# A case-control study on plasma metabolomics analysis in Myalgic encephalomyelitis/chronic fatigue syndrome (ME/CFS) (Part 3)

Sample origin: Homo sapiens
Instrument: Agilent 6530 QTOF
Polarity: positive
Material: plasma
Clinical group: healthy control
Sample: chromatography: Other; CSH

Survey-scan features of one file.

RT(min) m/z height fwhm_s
9.09 860.767 4.3e3 11
9.09 275.275 3.8e3 27
9.09 874.783 3.5e3 8
9.09 890.775 2.7e3 5
9.09 748.040 2.5e3 20
9.10 791.694 8.2e3 11
9.10 269.248 3.0e3 8
9.10 178.122 2.8e3 8
9.12 866.722 9.7e3 13
9.12 187.060 8.4e3 51
9.12 195.121 4.7e3 6
9.12 258.101 2.8e3 6
9.12 716.613 2.4e3 7
9.12 195.125 4.3e3 7
9.12 917.760 2.4e3 8
9.14 122.062 1.1e4 3
9.14 440.216 6.1e3 77
9.14 228.105 4.9e3 8
9.14 252.223 2.5e3 3
9.15 214.092 2.8e3 7
9.16 784.680 6.8e3 11
9.16 741.613 4.0e3 12
9.16 254.243 3.8e3 5
9.16 901.802 2.8e3 10
9.16 950.810 2.7e3 8
9.16 742.613 2.4e3 7
9.16 480.394 4.3e3 31
9.17 799.698 4.0e3 11
9.17 205.188 2.8e3 12
9.17 219.205 2.5e3 12
9.17 748.037 2.4e3 27
9.17 206.094 2.4e3 4
9.18 242.225 5.4e3 24
9.18 886.782 5.2e3 9
9.18 900.801 4.6e3 7
9.19 785.684 5.0e3 10
9.19 756.654 3.4e3 8
9.19 921.759 3.2e3 14
9.19 254.827 2.5e3 3
9.19 195.222 2.4e3 7
9.19 910.772 2.3e3 3
9.20 196.865 3.1e3 3
9.21 369.351 1.0e4 10
9.22 962.809 2.5e3 4
9.22 752.690 2.5e3 3
9.23 798.695 6.5e3 11
9.23 352.250 3.7e3 11
9.23 269.252 3.0e3 9
9.24 206.089 4.3e3 24
9.25 566.950 2.9e3 2
9.26 303.305 3.8e3 14
9.26 238.208 3.2e3 7
9.26 255.235 6.9e3 62
9.26 252.228 4.1e3 33
9.26 1002.845 3.9e3 20
9.26 136.064 3.7e3 5
9.26 134.099 3.5e3 7
9.26 860.745 3.0e3 6
9.26 165.115 2.7e3 13
9.26 265.143 2.7e3 4
9.26 411.182 2.4e3 24
9.27 968.769 7.7e3 7
9.27 1133.310 3.0e3 5
9.28 1128.311 8.9e3 5
9.29 1129.312 1.2e4 5
9.29 435.321 4.6e3 28
9.29 150.028 2.3e3 14
9.30 969.773 6.9e3 7
9.30 927.820 3.1e3 9
9.30 847.677 2.4e3 4
9.31 912.795 8.0e3 5
9.31 988.830 4.4e3 22
9.31 550.626 3.5e3 10
9.31 976.833 3.5e3 10
9.31 548.928 3.1e3 35
9.31 205.190 3.0e3 4
9.31 390.284 2.7e3 6
9.31 923.721 2.7e3 6
9.31 963.822 2.6e3 11
9.31 197.177 8.4e3 174
9.31 195.121 4.8e3 9
9.31 523.881 4.6e3 45
9.31 159.027 2.7e3 5
9.32 303.308 4.3e3 10
9.32 551.924 3.3e3 18
9.32 254.243 3.3e3 5
9.33 236.167 5.5e3 65
9.33 1003.861 2.3e3 6
9.34 258.098 3.4e3 13
9.35 962.818 4.2e3 7
9.35 939.810 4.1e3 7
9.35 199.174 3.9e3 29
9.35 283.262 2.6e3 12
9.35 804.709 2.5e3 6
9.36 122.063 1.2e4 5
9.36 912.784 7.7e3 9
9.36 887.761 4.3e3 8
9.36 230.139 3.5e3 24
9.36 200.074 3.3e3 8
9.36 205.187 2.8e3 4
